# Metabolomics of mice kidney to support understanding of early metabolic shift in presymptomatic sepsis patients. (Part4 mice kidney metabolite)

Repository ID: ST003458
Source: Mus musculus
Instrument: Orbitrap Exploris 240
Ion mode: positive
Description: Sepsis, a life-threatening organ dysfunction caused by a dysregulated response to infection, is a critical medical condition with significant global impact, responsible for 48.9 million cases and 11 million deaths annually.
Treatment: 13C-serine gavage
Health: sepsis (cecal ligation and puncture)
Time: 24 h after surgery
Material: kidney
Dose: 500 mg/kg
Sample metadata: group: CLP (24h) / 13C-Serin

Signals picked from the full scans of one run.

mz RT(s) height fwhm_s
373.281 357 1.5e6 5
446.225 357 1.5e6 3
388.219 357 1.1e6 3
579.330 357 1.0e6 3
566.811 357 9.2e5 3
566.560 357 8.7e5 3
310.174 357 8.7e5 3
614.808 357 8.1e5 3
629.356 357 6.9e5 3
552.969 357 6.7e5 3
652.851 357 4.9e5 3
419.907 357 4.7e5 3
666.362 358 2.3e6 3
426.235 358 1.0e6 3
657.321 358 1.0e6 3
361.198 358 9.9e5 3
199.144 358 9.5e5 3
735.056 358 8.5e5 3
680.292 358 7.6e5 3
580.692 358 7.2e5 3
293.190 358 4.7e5 3
435.570 358 4.6e5 3
503.320 358 4.4e5 3
336.203 359 3.5e6 3
831.421 359 1.9e6 4
473.572 359 1.5e6 3
425.251 359 1.3e6 3
460.276 359 1.2e6 3
246.145 359 1.1e6 3
709.856 359 1.0e6 3
334.161 359 1.0e6 3
406.243 359 6.8e5 5
853.403 359 6.5e5 4
325.140 359 5.0e5 3
572.312 359 4.7e5 3
429.242 359 2.4e6 3
503.793 359 2.4e6 3
503.543 359 2.4e6 3
678.382 359 1.0e6 3
689.027 359 8.9e5 3
335.188 359 8.8e5 3
283.126 359 8.7e5 3
333.143 359 8.2e5 3
332.218 359 7.8e5 3
451.249 359 7.6e5 3
542.293 359 7.6e5 3
211.058 359 7.5e5 3
436.782 359 7.1e5 3
171.065 359 7.0e5 3
488.320 359 6.9e5 5
403.254 359 6.5e5 3
722.387 359 6.1e5 2
658.703 359 6.0e5 2
444.293 359 4.8e5 5
576.020 360 3.6e6 3
405.271 360 3.5e6 3
462.238 360 2.6e6 3
225.121 360 2.2e6 3
870.427 360 1.4e6 3
255.132 360 9.9e5 3
256.175 360 8.5e5 3
215.139 360 7.2e5 3
133.086 360 6.5e5 3
577.024 360 5.9e5 3
120.065 360 5.6e5 3
188.092 360 5.3e5 5
602.387 360 5.0e5 3
519.786 360 4.9e5 3
538.810 361 2.9e6 3
364.755 361 1.9e6 3
274.212 361 1.5e6 3
552.777 361 1.2e6 3
478.337 361 8.7e5 3
532.261 361 7.9e5 3
251.106 361 7.7e5 3
359.229 361 5.8e5 3
423.222 361 3.3e6 3
267.134 361 2.7e6 3
304.187 361 1.7e6 3
219.134 361 1.6e6 3
439.225 361 1.5e6 3
317.179 361 1.3e6 3
178.134 361 1.2e6 3
401.287 361 8.7e5 3
269.111 361 8.0e5 3
201.123 361 6.3e5 3
625.859 361 6.2e5 3
326.169 361 6.2e5 3
229.118 361 6.1e5 3
845.437 361 4.4e5 3
575.817 362 3.5e6 3
648.689 362 2.7e6 3
694.734 362 2.1e6 3
510.267 362 1.9e6 3
302.207 362 1.9e6 3
345.214 362 1.4e6 3
474.292 362 1.4e6 3
384.214 362 9.3e5 3
728.874 362 7.6e5 3
571.315 362 7.6e5 4
455.741 362 7.0e5 3
653.796 362 6.7e5 3
764.898 362 6.6e5 3
628.378 362 6.6e5 3
367.196 362 5.8e5 2
324.190 362 5.4e5 3
434.250 362 5.3e5 3
586.368 362 5.1e5 4
486.254 362 4.4e5 3
430.303 363 1.2e6 3
553.801 363 1.1e6 3
728.096 363 9.5e5 3
296.158 363 9.4e5 3
383.216 363 7.9e5 3
449.261 363 7.6e5 7
332.182 363 6.6e5 3
644.769 363 6.0e5 3
314.160 363 5.9e5 3
489.277 363 5.5e5 3
346.186 363 5.0e5 3
395.227 363 4.6e5 3
428.274 363 1.4e6 3
501.340 363 1.3e6 3
428.525 363 1.3e6 3
292.133 363 1.1e6 3
451.267 363 9.4e5 3
502.324 363 8.3e5 3
415.254 363 6.5e5 2
615.998 363 6.1e5 3
257.093 363 5.5e5 3
306.179 363 5.0e5 3
375.187 363 5.0e5 4
771.154 363 4.9e5 3
431.262 363 4.7e5 3
536.828 364 1.4e6 3
260.160 364 1.3e6 3
822.736 364 1.2e6 2
432.246 364 1.2e6 3
275.100 364 1.0e6 3
643.341 364 8.9e5 3
587.315 364 8.5e5 3
597.763 364 7.7e5 3
442.757 364 6.3e5 3
116.071 364 5.4e5 25
617.303 364 5.2e5 3
454.227 364 5.2e5 3
479.297 364 4.9e5 5
503.288 364 4.9e5 3
534.311 364 4.9e5 3
242.150 364 4.6e5 3
856.043 364 4.4e5 3
612.387 365 1.4e6 3
490.306 365 1.0e6 3
244.154 365 8.4e5 3
592.817 365 6.2e5 3
435.271 365 5.9e5 3
135.102 365 5.5e5 6
453.259 365 4.6e5 3
656.392 365 3.1e6 3
386.720 365 2.3e6 3
302.111 365 1.8e6 3
240.123 365 1.7e6 3
352.187 365 1.6e6 3
700.066 365 1.2e6 3
511.250 365 1.1e6 3
447.738 365 9.7e5 2
605.693 365 9.6e5 3
361.209 365 9.2e5 3
263.103 365 8.9e5 3
371.229 365 6.5e5 3
515.282 365 5.5e5 3
336.159 365 5.4e5 4
537.265 365 5.2e5 3
482.225 365 5.1e5 3
471.256 365 4.6e5 3
599.391 366 2.0e6 3
529.346 366 1.8e6 3
571.286 366 1.6e6 3
609.848 366 1.5e6 3
300.199 366 1.3e6 4
204.123 366 1.3e6 3
407.266 366 1.2e6 3
646.340 366 1.2e6 3
614.342 366 1.1e6 3
772.432 366 9.3e5 3
430.266 366 8.5e5 3
548.614 366 7.8e5 3
686.348 366 7.8e5 3
349.697 366 7.0e5 3
206.130 366 6.5e5 3
467.244 366 6.4e5 3
389.203 366 5.8e5 3
377.186 366 5.8e5 4
226.105 366 5.2e5 2
314.208 367 1.2e6 3
483.315 367 9.7e5 3
185.165 367 8.3e5 3
687.348 367 6.6e5 3
613.330 367 5.9e5 3
543.302 367 5.1e5 3
